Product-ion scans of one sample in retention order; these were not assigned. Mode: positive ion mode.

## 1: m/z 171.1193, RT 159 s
{"productMz": [71.9970,76.9914,81.0252,83.0405,89.0281,104.0099,128.0229,129.0341,130.0425,141.0363,143.0490,155.0298,155.0538,171.1203], "rel_int": [1.00,0.07,0.08,0.19,0.25,0.07,0.12,0.09,0.06,0.07,0.06,0.19,0.08,0.30]}

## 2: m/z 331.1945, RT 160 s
{"productMz": [123.0432,149.0267,157.0704,159.0861,161.0652,177.0274,185.0686,203.0807,213.0667,243.0818,269.1354,273.0939,329.1774,331.1957], "rel_int": [0.13,0.43,0.14,0.21,0.13,0.17,0.14,0.22,0.14,0.20,0.35,0.42,0.38,1.00]}

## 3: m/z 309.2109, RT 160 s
{"productMz": [107.0442,109.0253,119.0473,121.0268,121.0634,123.0429,135.0447,137.0618,145.0681,151.0430,157.0693,159.0859,161.0654,173.0659], "rel_int": [0.45,0.79,0.54,0.53,0.52,1.00,0.52,0.50,0.87,0.49,0.51,0.64,0.54,0.50]}

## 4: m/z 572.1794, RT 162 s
{"productMz": [106.0249,128.0166,132.0089,160.0121,174.0295,201.0410,259.0521,265.0789,278.1732,292.0915,293.0765,310.1040,333.0777,350.1049], "rel_int": [0.95,0.53,0.30,0.98,1.00,0.41,0.52,0.97,0.30,0.28,0.26,0.63,0.98,0.29]}

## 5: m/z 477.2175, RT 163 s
{"productMz": [81.0243,117.0532,123.0429,132.0087,135.0456,135.0671,150.0231,151.0414,157.0701,225.0805,257.1088,269.0739,389.2422,475.2454], "rel_int": [0.13,0.16,0.18,1.00,0.12,0.14,0.26,0.13,0.14,0.13,0.26,0.17,0.11,0.42]}

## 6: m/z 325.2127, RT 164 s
{"productMz": [86.0518,91.0109,95.0431,119.0473,121.0640,123.0430,135.0452,137.0612,145.0669,149.0633,151.0441,159.0845,161.0654,233.1429], "rel_int": [0.42,1.00,0.40,0.47,0.51,0.64,0.58,0.59,0.52,0.39,0.41,0.40,0.45,0.92]}

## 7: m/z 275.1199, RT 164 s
{"productMz": [91.0111,105.0294,117.0317,129.0333,155.0534,178.0489,179.0568,191.0588,203.0603,204.0677,205.0757,218.0858,219.0334,233.1104], "rel_int": [0.45,0.63,0.65,0.27,0.40,0.35,0.34,1.00,0.34,0.33,0.51,0.72,0.17,0.72]}

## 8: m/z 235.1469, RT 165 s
{"productMz": [91.0114,105.0293,115.0146,117.0318,119.0476,128.0245,129.0330,131.0505,133.0664,135.0456,143.0503,145.0687,159.0857,194.0694], "rel_int": [1.00,0.45,0.25,0.74,0.40,0.27,0.56,0.37,0.30,0.25,0.35,0.30,0.41,0.38]}

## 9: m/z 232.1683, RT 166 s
{"productMz": [91.0106,105.0300,115.0154,117.0314,129.0334,145.0688,155.0537,178.0484,191.0581,203.0602,204.0679,205.0768,217.0793,218.0849], "rel_int": [0.61,0.43,0.22,0.43,0.35,0.23,0.24,0.29,0.80,1.00,0.53,0.45,0.45,1.00]}

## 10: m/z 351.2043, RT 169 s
{"productMz": [107.0455,109.0614,123.0435,133.0656,135.0456,137.0615,143.0273,151.0428,161.0653,189.0387,217.1357,233.1683,234.1720,304.0927], "rel_int": [0.50,0.86,0.20,0.25,0.57,0.30,0.31,0.29,0.26,0.20,0.21,1.00,0.21,0.21]}

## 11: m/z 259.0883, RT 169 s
{"productMz": [86.9987,105.0290,107.0454,119.0497,121.0644,135.0823,145.0411,155.0286,156.0333,157.0698,173.0423,174.0445,211.0524,259.0891], "rel_int": [0.07,0.06,0.06,0.06,0.05,0.04,0.04,0.42,0.05,0.06,1.00,0.09,0.05,0.10]}

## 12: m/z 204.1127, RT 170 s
{"productMz": [91.0112,92.0145,105.0293,115.0156,117.0317,128.0268,129.0340,130.0424,141.0355,143.0515,145.0325,145.0677,146.0714,155.0273], "rel_int": [1.00,0.07,0.34,0.09,0.32,0.15,0.12,0.09,0.07,0.13,0.11,0.48,0.06,0.06]}

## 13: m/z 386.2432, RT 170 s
{"productMz": [109.0614,113.9986,121.0638,123.0428,124.9990,137.0005,137.0609,149.0636,160.0120,161.0153,162.0082,179.0791,183.0120,184.0178], "rel_int": [0.19,0.40,0.21,0.42,0.22,0.24,0.22,0.22,1.00,0.46,0.25,0.19,0.19,0.22]}

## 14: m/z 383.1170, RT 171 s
{"productMz": [107.0456,113.9986,123.0435,124.9981,136.9998,160.0121,161.0148,182.0217,183.0144,194.0238,211.0295,229.0420,250.0921,257.0396], "rel_int": [0.07,0.33,0.15,0.20,0.18,1.00,0.09,0.38,0.18,0.09,0.13,0.21,0.20,0.12]}

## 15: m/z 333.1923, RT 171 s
{"productMz": [107.0455,119.0481,121.0642,123.0432,135.0455,145.0678,147.0474,149.0632,151.0430,152.0466,175.0825,189.1004,190.1068,207.1131], "rel_int": [0.14,0.08,0.09,0.16,0.18,0.08,0.15,0.08,1.00,0.09,0.14,0.22,0.10,0.08]}

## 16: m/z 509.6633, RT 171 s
{"productMz": [106.0249,113.9974,123.0423,160.0118,161.0158,173.0418,201.0412,257.1102,259.0521,265.1245,320.0928,333.0773,453.1533,507.2879], "rel_int": [0.14,0.19,0.07,1.00,0.07,0.06,0.06,0.08,0.05,0.06,0.19,0.07,0.05,0.08]}

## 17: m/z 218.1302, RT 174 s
{"productMz": [91.0108,105.0297,115.0164,117.0314,119.0470,128.0262,129.0337,131.0505,132.0452,141.0363,142.0434,143.0518,145.0681,218.1316], "rel_int": [1.00,0.37,0.14,0.37,0.14,0.19,0.46,0.13,0.30,0.12,0.11,0.17,0.68,0.25]}

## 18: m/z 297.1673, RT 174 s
{"productMz": [105.0290,107.0460,119.0478,121.0633,123.0435,131.0498,133.0661,145.0679,157.0691,159.0499,169.0679,171.0878,183.0892,215.1193], "rel_int": [0.78,0.82,1.00,0.71,0.88,0.79,0.81,0.94,0.64,0.76,0.60,0.62,0.99,0.63]}

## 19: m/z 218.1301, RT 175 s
{"productMz": [91.0110,105.0292,115.0161,117.0316,128.0254,129.0338,130.0395,131.0485,143.0519,145.0679,157.0694,159.0841,216.1147,218.1304], "rel_int": [1.00,0.40,0.10,0.44,0.12,0.41,0.13,0.09,0.19,0.69,0.13,0.07,0.08,0.33]}

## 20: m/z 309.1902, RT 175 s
{"productMz": [105.0295,119.0477,123.0433,133.0298,133.0660,135.0452,137.0617,145.0674,149.0634,151.0431,161.0655,177.0623,189.1002,207.1135], "rel_int": [0.18,0.18,0.43,0.18,0.17,0.22,0.18,0.22,0.33,1.00,0.31,0.45,0.35,0.45]}

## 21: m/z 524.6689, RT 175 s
{"productMz": [106.0250,113.9986,160.0117,161.0148,162.0093,173.0422,191.0551,201.0404,208.0838,217.0399,233.0899,259.0524,333.0768,334.0819], "rel_int": [0.26,0.16,1.00,0.08,0.06,0.07,0.07,0.14,0.06,0.06,0.07,0.15,0.44,0.07]}

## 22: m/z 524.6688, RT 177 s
{"productMz": [106.0249,113.9985,160.0118,161.0150,162.0084,173.0418,191.0546,201.0403,208.0837,213.0409,217.0405,259.0521,333.0775,334.0809], "rel_int": [0.28,0.16,1.00,0.08,0.05,0.07,0.06,0.14,0.07,0.05,0.07,0.16,0.45,0.10]}

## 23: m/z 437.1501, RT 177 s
{"productMz": [106.0245,113.9985,123.0433,132.0085,160.0115,173.0421,175.0573,201.0397,215.0583,259.0519,333.0779,344.1274,346.1425,435.2290], "rel_int": [0.26,0.19,0.10,0.12,1.00,0.13,0.14,0.18,0.16,0.25,0.28,0.19,0.08,0.67]}

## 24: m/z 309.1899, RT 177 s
{"productMz": [107.0088,109.0616,111.0775,119.0478,121.0271,121.0636,123.0436,129.0922,133.0301,133.0647,135.0454,149.0641,175.0832,252.0497], "rel_int": [0.72,0.48,0.74,0.47,0.71,0.50,0.79,0.82,0.65,0.48,0.79,1.00,0.51,0.62]}

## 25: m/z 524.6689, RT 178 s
{"productMz": [106.0250,113.9986,160.0119,161.0145,162.0082,173.0421,191.0547,201.0409,208.0834,217.0410,259.0521,287.0683,333.0774,334.0810], "rel_int": [0.24,0.17,1.00,0.09,0.05,0.06,0.08,0.15,0.07,0.07,0.15,0.05,0.45,0.09]}

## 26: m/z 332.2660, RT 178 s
{"productMz": [88.0314,95.0435,109.0612,114.0532,119.0476,121.0630,132.0664,133.0685,150.0801,151.0436,227.1779,228.1812,248.1231,332.2679], "rel_int": [0.05,0.05,0.06,0.11,0.04,0.04,0.62,0.05,0.06,0.07,1.00,0.16,0.07,0.07]}

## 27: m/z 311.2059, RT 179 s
{"productMz": [93.0268,107.0092,111.0779,121.0276,121.0636,123.0434,129.0916,133.0296,135.0456,149.0631,161.0651,175.0834,223.1103,237.1273], "rel_int": [0.12,0.54,0.44,0.61,0.14,0.13,0.33,0.49,1.00,0.64,0.14,0.31,0.50,0.39]}

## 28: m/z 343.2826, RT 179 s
{"productMz": [95.0427,107.0446,109.0259,109.0615,119.0481,121.0632,123.0433,123.0802,135.0452,137.0605,149.0642,169.0568,240.2111,241.2143], "rel_int": [0.12,0.08,0.07,0.11,0.09,0.13,0.12,0.07,0.09,0.10,0.08,0.08,1.00,0.15]}

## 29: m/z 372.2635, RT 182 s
{"productMz": [89.0159,107.0093,121.0274,133.0294,133.0507,135.0453,147.0469,149.0634,161.0652,175.0829,219.1158,267.1403,281.1575,282.1601], "rel_int": [0.37,0.18,0.47,0.50,0.60,0.54,0.23,0.42,0.38,0.67,0.22,0.74,1.00,0.17]}

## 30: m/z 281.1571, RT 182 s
{"productMz": [91.0108,105.0294,107.0090,109.0622,119.0480,121.0275,121.0639,133.0293,135.0451,137.0613,147.0481,147.0845,149.0637,175.0836], "rel_int": [0.24,0.23,1.00,0.23,0.31,0.21,0.24,0.82,0.22,0.26,0.32,0.21,0.43,0.26]}

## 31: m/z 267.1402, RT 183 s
{"productMz": [91.0106,95.0436,105.0291,107.0094,107.0450,119.0490,121.0636,123.0432,133.0304,133.0652,135.0453,136.0490,145.0678,161.0654], "rel_int": [0.08,0.09,0.15,0.63,0.10,0.08,0.11,0.22,0.12,0.10,1.00,0.11,0.10,0.10]}

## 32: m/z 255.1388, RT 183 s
{"productMz": [87.9776,95.0433,107.0454,109.0617,119.0465,121.0272,123.0426,125.0586,135.0815,137.0613,149.0988,151.1158,195.1124,210.1036], "rel_int": [0.63,0.63,0.75,0.95,0.62,1.00,0.38,0.50,0.39,0.76,0.65,0.43,0.44,0.58]}

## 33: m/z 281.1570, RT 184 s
{"productMz": [91.0115,105.0295,107.0089,109.0607,115.0154,119.0480,121.0274,123.0438,133.0297,135.0455,137.0609,149.0629,228.0713,229.0790], "rel_int": [0.26,0.25,1.00,0.37,0.17,0.23,0.20,0.22,0.55,0.39,0.28,0.25,0.18,0.70]}

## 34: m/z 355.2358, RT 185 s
{"productMz": [109.0620,121.0635,123.0797,133.0291,135.0451,135.0819,149.0633,149.0999,161.1018,175.0833,267.1400,307.1942,308.1970,353.2027], "rel_int": [0.26,0.28,0.23,0.28,0.34,0.25,0.28,0.32,0.21,0.27,0.24,1.00,0.22,0.36]}

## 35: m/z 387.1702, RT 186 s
{"productMz": [93.0270,98.9425,105.0296,106.0330,109.0249,109.0622,121.0274,121.0636,123.0437,123.0797,135.0811,137.0615,149.0993,174.9629], "rel_int": [0.09,0.17,1.00,0.09,0.04,0.05,0.21,0.07,0.10,0.04,0.05,0.04,0.04,0.05]}

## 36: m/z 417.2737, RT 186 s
{"productMz": [107.0441,109.0618,119.0468,121.0639,123.0437,133.0294,135.0450,147.0853,159.0865,161.0655,171.0860,175.0825,415.2948,417.2739], "rel_int": [0.03,0.08,0.04,0.03,0.05,0.03,0.03,0.03,0.03,0.03,0.03,0.03,0.57,1.00]}

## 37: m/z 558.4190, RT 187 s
{"productMz": [97.0224,98.9429,115.0364,117.0536,121.0630,123.0439,151.0787,155.0397,171.1088,195.0768,211.1090,230.1352,275.1442,277.1597], "rel_int": [0.35,0.31,0.78,0.38,0.33,1.00,0.33,0.35,0.47,0.36,0.31,0.34,0.31,0.34]}

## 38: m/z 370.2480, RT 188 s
{"productMz": [121.0273,133.0512,135.0458,147.0476,149.0637,161.0655,173.0674,191.0800,192.0828,209.0932,235.1114,253.1238,267.1407,279.1417], "rel_int": [0.18,0.24,0.36,0.19,0.29,0.27,0.27,1.00,0.15,0.22,0.30,0.17,0.54,0.16]}

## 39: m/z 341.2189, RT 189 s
{"productMz": [95.0432,98.9427,107.0460,109.0615,119.0484,121.0628,123.0432,123.0795,132.0089,133.0668,137.0623,145.0677,149.1016,173.0677], "rel_int": [0.07,0.10,0.07,0.14,0.07,0.12,0.10,0.06,1.00,0.06,0.09,0.07,0.07,0.10]}

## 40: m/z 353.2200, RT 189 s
{"productMz": [89.0160,121.0275,121.0640,133.0508,135.0457,147.0478,149.0632,161.0654,165.0610,173.0670,191.0801,209.0928,235.1113,267.1412], "rel_int": [0.18,0.31,0.17,0.22,0.67,0.36,0.47,0.37,0.20,0.42,1.00,0.20,0.20,0.41]}

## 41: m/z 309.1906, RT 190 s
{"productMz": [107.0093,119.0478,121.0640,123.0431,135.0455,145.0681,147.0477,149.0639,161.0643,165.0603,173.0672,191.0797,209.0925,223.1105], "rel_int": [0.18,0.23,0.14,0.22,1.00,0.15,0.51,0.16,0.15,0.15,0.23,0.19,0.12,0.31]}

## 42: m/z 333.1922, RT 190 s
{"productMz": [98.9426,107.0455,119.0474,123.0438,133.0657,135.0461,151.0433,152.0464,175.0822,189.1010,190.1065,207.1136,331.1754,333.1895], "rel_int": [0.40,0.10,0.08,0.22,0.08,0.07,1.00,0.11,0.08,0.14,0.07,0.10,0.07,0.10]}

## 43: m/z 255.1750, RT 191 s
{"productMz": [79.0077,91.0116,93.0273,95.0427,104.9933,105.0294,109.0611,119.0486,121.0640,122.0226,123.0437,133.0651,137.0619,155.0752], "rel_int": [0.24,0.45,0.20,0.42,0.53,1.00,0.25,0.22,0.33,0.27,0.25,0.20,0.20,0.21]}

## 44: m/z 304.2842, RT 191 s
{"productMz": [91.0108,92.0149,95.0436,107.0453,109.0611,121.0636,123.0429,133.0658,145.0668,147.0851,159.0847,212.2125,213.2169,304.2851], "rel_int": [1.00,0.07,0.04,0.05,0.04,0.05,0.04,0.05,0.04,0.05,0.06,0.88,0.12,0.58]}

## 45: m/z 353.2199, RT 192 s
{"productMz": [105.0290,109.0617,121.0637,123.0434,123.0806,133.0649,135.0455,135.0821,137.0610,147.0836,159.0863,161.0655,191.0798,307.1939], "rel_int": [0.39,0.60,0.49,1.00,0.53,0.45,0.46,0.47,0.49,0.46,0.38,0.41,0.48,0.87]}

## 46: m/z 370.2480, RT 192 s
{"productMz": [107.0452,109.0619,121.0639,123.0431,123.0796,133.0645,135.0460,137.0613,145.0679,147.0832,149.0996,159.0842,191.0801,268.2442], "rel_int": [0.27,0.32,0.51,1.00,0.27,0.22,0.24,0.31,0.20,0.22,0.21,0.21,0.22,0.21]}

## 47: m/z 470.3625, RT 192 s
{"productMz": [87.0359,109.0621,117.0528,121.0636,123.0431,135.0444,137.0609,139.0405,139.0788,145.0697,145.0892,179.0806,184.0473,203.1397], "rel_int": [0.26,0.22,0.24,0.23,0.70,0.19,0.22,0.21,0.19,0.18,1.00,0.19,0.26,0.26]}

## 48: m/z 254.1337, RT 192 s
{"productMz": [67.0046,79.0079,91.0106,95.0433,104.9939,105.0293,107.0464,109.0625,121.0639,122.0229,123.0434,123.0803,133.0660,254.1357], "rel_int": [0.22,0.11,0.31,0.11,0.31,0.35,0.12,0.17,0.15,1.00,0.11,0.13,0.23,0.33]}

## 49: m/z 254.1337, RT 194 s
{"productMz": [67.0052,81.0246,91.0108,93.0275,95.0424,104.9928,105.0294,109.0608,121.0648,122.0226,123.0794,133.0657,149.1001,254.1340], "rel_int": [0.28,0.15,0.31,0.15,0.14,0.36,0.13,0.19,0.16,1.00,0.18,0.23,0.22,0.33]}

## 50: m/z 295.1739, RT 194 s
{"productMz": [95.0434,107.0464,109.0611,119.0473,123.0072,123.0439,133.0660,135.0816,137.0259,137.0625,147.0842,165.0242,175.0841,193.0952], "rel_int": [0.38,0.36,0.39,0.54,0.40,0.32,1.00,0.34,0.47,0.29,0.60,0.42,0.34,0.51]}

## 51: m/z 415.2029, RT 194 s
{"productMz": [107.0455,109.0614,119.0477,121.0643,123.0433,123.0798,133.0655,135.0445,135.0820,137.0619,147.0847,149.1008,161.1018,413.2804], "rel_int": [0.27,0.42,1.00,0.29,0.32,0.28,0.22,0.22,0.21,0.27,0.18,0.18,0.19,0.59]}

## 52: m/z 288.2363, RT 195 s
{"productMz": [88.0321,95.0427,106.0459,107.0477,109.0623,129.0327,214.0163,226.1936,227.1777,242.0505,243.0434,243.1537,255.1546,270.2243], "rel_int": [0.52,0.22,1.00,0.17,0.14,0.13,0.28,0.23,0.63,0.56,0.25,0.21,0.51,0.19]}

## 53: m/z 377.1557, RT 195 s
{"productMz": [115.0156,117.0315,133.0295,157.0698,175.0831,185.0237,193.0749,201.0207,203.0363,219.0335,257.0530,258.0564,359.1444,360.1480], "rel_int": [0.18,0.10,0.22,0.47,0.16,0.17,0.45,0.21,0.28,0.41,1.00,0.16,0.36,0.11]}

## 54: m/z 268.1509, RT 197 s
{"productMz": [67.0054,81.0246,91.0110,93.0274,104.9939,105.0290,109.0608,119.0114,119.0479,121.0634,122.0234,133.0659,136.0409,268.1530], "rel_int": [0.14,0.11,0.29,0.29,0.13,0.21,0.24,0.20,0.29,0.17,0.22,0.24,1.00,0.32]}

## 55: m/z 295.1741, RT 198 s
{"productMz": [105.0298,107.0462,109.0612,119.0481,121.0641,123.0434,133.0659,135.0825,147.0837,161.0664,163.0817,175.0831,193.0963,209.0930], "rel_int": [0.24,0.26,0.23,0.57,0.34,0.25,1.00,0.23,0.57,0.24,0.22,0.32,0.39,0.50]}

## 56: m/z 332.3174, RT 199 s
{"productMz": [91.0110,92.0147,109.0620,115.0159,116.0196,119.0469,123.0425,133.0654,173.0424,193.0748,194.0783,240.2474,241.2503,332.3183], "rel_int": [0.78,0.06,0.04,0.08,0.05,0.06,0.04,0.05,0.04,0.09,0.13,1.00,0.14,0.73]}

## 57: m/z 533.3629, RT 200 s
{"productMz": [119.0481,123.0446,133.0641,147.0476,157.0700,173.0992,175.0829,193.0769,257.0545,283.0343,359.1413,403.1376,531.3467,533.3617], "rel_int": [0.02,0.03,0.02,0.30,0.02,0.02,0.02,0.02,0.03,0.07,0.04,0.04,0.30,1.00]}

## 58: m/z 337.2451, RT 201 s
{"productMz": [86.9999,101.0545,103.0346,104.0386,107.0460,109.0615,119.0324,121.0640,123.0431,133.0661,135.0826,145.0695,147.0845,175.1042], "rel_int": [0.22,0.06,1.00,0.07,0.05,0.09,0.08,0.07,0.08,0.07,0.05,0.04,0.06,0.10]}

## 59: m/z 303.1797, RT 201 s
{"productMz": [105.0293,117.0316,119.0472,123.0430,131.0500,133.0656,145.0684,151.0436,189.1007,243.0840,255.0269,258.1081,283.0616,303.1774], "rel_int": [0.37,0.51,0.42,0.75,0.56,0.50,0.42,0.91,0.37,0.35,0.67,0.42,1.00,0.55]}

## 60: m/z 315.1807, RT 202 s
{"productMz": [131.0502,145.0317,147.0475,157.0338,171.0510,173.0674,187.0846,188.0884,199.0863,209.1078,213.1033,227.1203,269.1718,315.1802], "rel_int": [0.06,0.08,0.09,0.07,0.15,0.04,1.00,0.14,0.15,0.07,0.15,0.08,0.05,0.13]}

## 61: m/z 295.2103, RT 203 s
{"productMz": [93.0273,95.0428,107.0449,109.0615,119.0479,121.0634,123.0810,133.0662,135.0818,137.0623,147.0840,149.1000,151.0798,293.1752], "rel_int": [0.20,0.43,0.47,1.00,0.29,0.65,0.24,0.25,0.28,0.46,0.23,0.71,0.21,0.37]}

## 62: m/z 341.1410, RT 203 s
{"productMz": [95.0434,105.0291,107.0463,109.0616,121.0633,123.0425,123.0793,137.0608,204.0658,217.0780,218.0477,245.0745,283.2462,323.1277], "rel_int": [0.33,1.00,0.23,0.80,0.33,0.26,0.35,0.21,0.20,0.27,0.34,0.51,0.22,0.20]}

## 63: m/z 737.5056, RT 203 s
{"productMz": [147.0473,148.0516,201.0663,315.1817,324.1776,363.2334,371.1057,381.1378,382.1378,389.2213,391.2385,397.1337,735.4895,737.5048], "rel_int": [0.38,0.04,0.04,0.08,0.04,0.04,0.06,0.10,0.05,0.10,0.08,0.05,0.52,1.00]}

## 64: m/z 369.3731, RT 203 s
{"productMz": [95.0429,107.0459,109.0613,121.0640,123.0429,123.0799,137.0612,149.1008,151.1166,324.3123,325.3158,326.3188,369.3725], "rel_int": [0.03,0.02,0.04,0.04,0.04,0.03,0.03,0.03,0.02,1.00,0.22,0.03,0.12]}

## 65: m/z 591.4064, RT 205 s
{"productMz": [147.0474,257.0518,273.2049,283.0352,319.2119,320.2134,322.1677,324.1814,327.1988,359.1456,403.1361,588.3774,589.3821,591.4070], "rel_int": [0.20,0.03,0.02,0.04,0.10,0.02,0.02,0.04,0.02,0.04,0.08,0.02,0.12,1.00]}

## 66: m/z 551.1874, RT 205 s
{"productMz": [113.0203,123.0447,140.0734,144.0167,147.0468,165.0599,173.0427,185.0261,209.1087,285.0782,333.1252,343.1974,548.3505,549.3400], "rel_int": [0.34,0.36,0.25,0.25,0.21,0.23,0.24,0.28,1.00,0.88,0.34,0.23,0.38,0.74]}

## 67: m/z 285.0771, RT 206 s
{"productMz": [147.0477,213.0126,226.0223,228.0017,229.0092,241.0108,241.0471,242.0167,242.0504,256.0362,257.0432,258.0469,283.0617,285.0779], "rel_int": [0.12,0.41,0.08,0.12,0.39,0.38,0.84,0.11,0.15,0.31,1.00,0.14,0.27,0.69]}

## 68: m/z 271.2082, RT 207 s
{"productMz": [81.0239,91.0115,93.0272,95.0429,107.0446,108.9710,109.0617,122.0233,133.0659,136.0412,149.0988,236.0203,269.0016,269.1155], "rel_int": [0.03,0.02,0.03,0.08,0.02,0.10,0.05,0.04,0.03,0.04,0.03,0.04,1.00,0.03]}

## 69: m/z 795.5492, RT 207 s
{"productMz": [89.0161,131.0345,133.0509,147.0466,165.0607,175.0675,177.0836,233.1684,259.1866,277.1988,278.2011,321.2283,779.5200,795.5487], "rel_int": [0.11,0.04,0.28,0.04,0.05,0.04,0.14,0.16,0.04,0.27,0.05,0.05,0.07,1.00]}

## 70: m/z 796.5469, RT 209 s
{"productMz": [89.0156,133.0522,149.0641,177.0841,233.1684,277.1990,285.0761,316.2733,375.2022,419.2311,793.3230,793.5333,794.5358,796.5510], "rel_int": [0.08,0.19,0.06,0.16,0.17,0.20,0.08,0.06,0.10,0.13,0.08,1.00,0.74,0.47]}

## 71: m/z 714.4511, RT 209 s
{"productMz": [101.0173,133.0496,177.0619,241.0882,279.2167,285.0745,319.2115,361.2244,375.2022,714.4514], "rel_int": [0.01,0.02,0.02,0.02,0.02,0.01,0.01,0.02,0.05,1.00]}

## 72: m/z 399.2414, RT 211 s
{"productMz": [83.0409,89.0158,98.9426,101.0550,121.0273,124.9634,142.9772,145.0679,165.0603,199.0471,200.0513,233.1684,271.1356,299.1459], "rel_int": [0.15,0.13,0.89,0.34,0.54,0.26,0.50,0.11,0.22,1.00,0.09,0.12,0.17,0.17]}

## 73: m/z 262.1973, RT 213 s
{"productMz": [76.9915,79.0082,80.0122,93.0265,95.0068,104.0087,104.9932,105.9970,121.0635,122.0225,123.0265,133.0655,262.1986], "rel_int": [0.04,0.35,0.03,0.02,0.10,0.04,0.91,0.08,0.02,1.00,0.07,0.02,0.09]}

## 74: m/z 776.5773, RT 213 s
{"productMz": [89.0155,131.0350,133.0505,134.0536,147.0466,175.0669,177.0843,184.0461,221.1148,309.1755,591.3568,592.3596,773.4353,776.5777], "rel_int": [0.47,0.06,1.00,0.06,0.07,0.08,0.53,0.08,0.13,0.05,0.31,0.10,0.07,0.23]}

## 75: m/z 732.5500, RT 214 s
{"productMz": [89.0161,115.0366,129.0549,131.0351,133.0506,134.0547,177.0835,178.0879,184.0463,221.1169,265.1471,547.3297,548.3352,732.5505], "rel_int": [0.41,0.06,0.05,0.08,1.00,0.08,0.51,0.06,0.05,0.13,0.06,0.34,0.10,0.22]}

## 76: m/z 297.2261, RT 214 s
{"productMz": [81.0244,93.0273,95.0432,107.0453,109.0616,121.0630,123.0793,135.0823,149.0994,155.0541,165.9478,166.9557,183.1101,295.1918], "rel_int": [0.09,0.12,0.11,0.14,0.09,0.07,0.08,0.12,0.08,0.08,1.00,0.10,0.07,0.13]}

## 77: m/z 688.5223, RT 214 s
{"productMz": [89.0155,133.0510,134.0543,177.0838,195.1122,221.1150,265.1449,355.2346,369.1699,459.2762,503.3012,504.3064,685.4087,688.5236], "rel_int": [0.41,1.00,0.07,0.47,0.06,0.10,0.06,0.05,0.05,0.06,0.31,0.07,0.05,0.15]}

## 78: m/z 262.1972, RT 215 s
{"productMz": [76.9927,79.0080,80.0123,95.0067,104.9930,105.9971,122.0229,123.0265,182.1245,262.1970], "rel_int": [0.02,0.34,0.03,0.06,1.00,0.05,0.93,0.07,0.02,0.07]}

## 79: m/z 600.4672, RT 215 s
{"productMz": [85.0561,89.0159,133.0510,134.0540,177.0835,221.1155,247.2194,265.2331,283.2457,299.2417,371.2158,415.2456,416.2509,597.3847], "rel_int": [0.07,0.44,1.00,0.11,0.54,0.09,0.08,0.16,0.18,0.08,0.10,0.34,0.15,0.14]}

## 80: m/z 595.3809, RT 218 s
{"productMz": [253.2327,263.2189,276.2154,281.2305,287.1870,299.2410,300.2462,319.2156,321.2118,509.2687,592.5435,593.3285,593.3998,595.3804], "rel_int": [0.01,0.02,0.03,0.02,0.02,0.14,0.02,0.04,0.04,0.01,0.01,0.23,0.01,1.00]}

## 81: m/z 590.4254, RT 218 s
{"productMz": [89.0155,115.0370,121.0268,133.0512,147.0466,177.0975,229.1212,247.1846,276.2131,291.2164,515.3513,516.3558,587.3755,588.3787], "rel_int": [0.05,0.20,0.05,0.08,0.05,0.11,0.05,0.10,0.04,0.07,0.13,0.04,1.00,0.53]}

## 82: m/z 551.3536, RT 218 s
{"productMz": [121.0650,122.0231,123.0429,136.0413,156.0437,186.0619,267.0634,269.0821,276.2142,277.2171,340.3056,465.2427,549.3765,551.3531], "rel_int": [0.01,0.04,0.02,0.02,0.01,0.01,0.01,0.01,0.20,0.04,0.01,0.01,0.01,1.00]}

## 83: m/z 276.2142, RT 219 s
{"productMz": [76.9922,79.0079,93.0261,95.0069,104.9932,105.9966,119.0123,122.0228,123.0262,136.0409,276.2145], "rel_int": [0.03,0.25,0.04,0.04,0.79,0.05,0.03,1.00,0.09,0.05,0.10]}

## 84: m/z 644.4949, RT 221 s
{"productMz": [85.0565,89.0160,117.0528,133.0507,134.0542,169.1653,177.0836,213.1974,221.1158,257.2285,301.2583,459.2751,627.4694,644.4968], "rel_int": [0.11,0.65,0.10,1.00,0.07,0.14,0.52,0.10,0.09,0.13,0.10,0.08,0.16,0.13]}

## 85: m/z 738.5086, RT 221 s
{"productMz": [106.0469,113.0212,115.0366,133.0488,147.0476,341.2547,342.2582,344.3021,345.3064,735.4330,735.4822,736.4813,736.6113,738.5083], "rel_int": [0.10,0.03,0.03,0.03,0.06,0.39,0.11,0.17,0.04,0.04,0.06,0.04,0.05,1.00]}

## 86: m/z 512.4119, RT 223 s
{"productMz": [71.0380,85.0567,89.0160,90.0202,104.0655,133.0504,134.0544,169.1659,177.0835,184.0455,213.1969,257.2278,327.1876,495.3860], "rel_int": [0.08,0.17,0.92,0.06,0.11,1.00,0.09,0.12,0.41,0.09,0.06,0.09,0.14,0.13]}

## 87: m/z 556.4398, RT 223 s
{"productMz": [85.0561,89.0161,113.0935,133.0507,134.0550,169.1644,177.0838,213.1979,237.1219,257.2290,269.0816,539.4144,553.3305,554.3266], "rel_int": [0.15,0.79,0.07,1.00,0.09,0.10,0.37,0.07,0.09,0.09,0.09,0.08,0.15,0.06]}

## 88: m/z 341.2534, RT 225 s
{"productMz": [83.0413,95.0423,107.0437,109.0608,119.0473,121.0632,123.0794,145.0673,149.0980,151.1142,208.0945,237.1432,323.1871,341.2545], "rel_int": [0.03,0.06,0.04,0.05,0.03,0.03,0.07,0.02,0.03,0.02,0.02,0.03,0.02,1.00]}

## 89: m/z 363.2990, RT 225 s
{"productMz": [69.0217,81.0244,95.0422,105.0296,107.0457,109.0619,117.0316,119.0474,123.0436,123.0796,133.0652,147.0860,251.0271,361.2530], "rel_int": [0.18,0.17,0.43,0.21,0.24,0.40,0.63,0.46,0.21,0.17,0.17,0.19,1.00,0.22]}

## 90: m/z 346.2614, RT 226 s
{"productMz": [72.0325,90.0479,91.0114,91.0503,95.0431,105.0289,109.0609,117.0320,119.0485,131.0506,133.0661,143.0516,179.9660,346.2591], "rel_int": [0.06,1.00,0.14,0.05,0.04,0.11,0.06,0.15,0.04,0.05,0.03,0.04,0.11,0.04]}

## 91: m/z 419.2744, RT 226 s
{"productMz": [81.0245,85.0202,109.0250,110.0324,113.0560,117.0325,141.0569,159.0168,167.9635,187.0156,201.1396,251.0245,387.2462,417.2840], "rel_int": [0.20,0.26,0.51,0.20,0.17,0.15,1.00,0.23,0.16,0.38,0.11,0.13,0.47,0.13]}

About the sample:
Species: Pseudo-nitzschia multistriata
Instrument: impact HD
This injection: material: culture supernatant (exometabolome); extract: methanol; C18 solid phase extraction
Study: Pseudo-nitzschia multistriata
Repository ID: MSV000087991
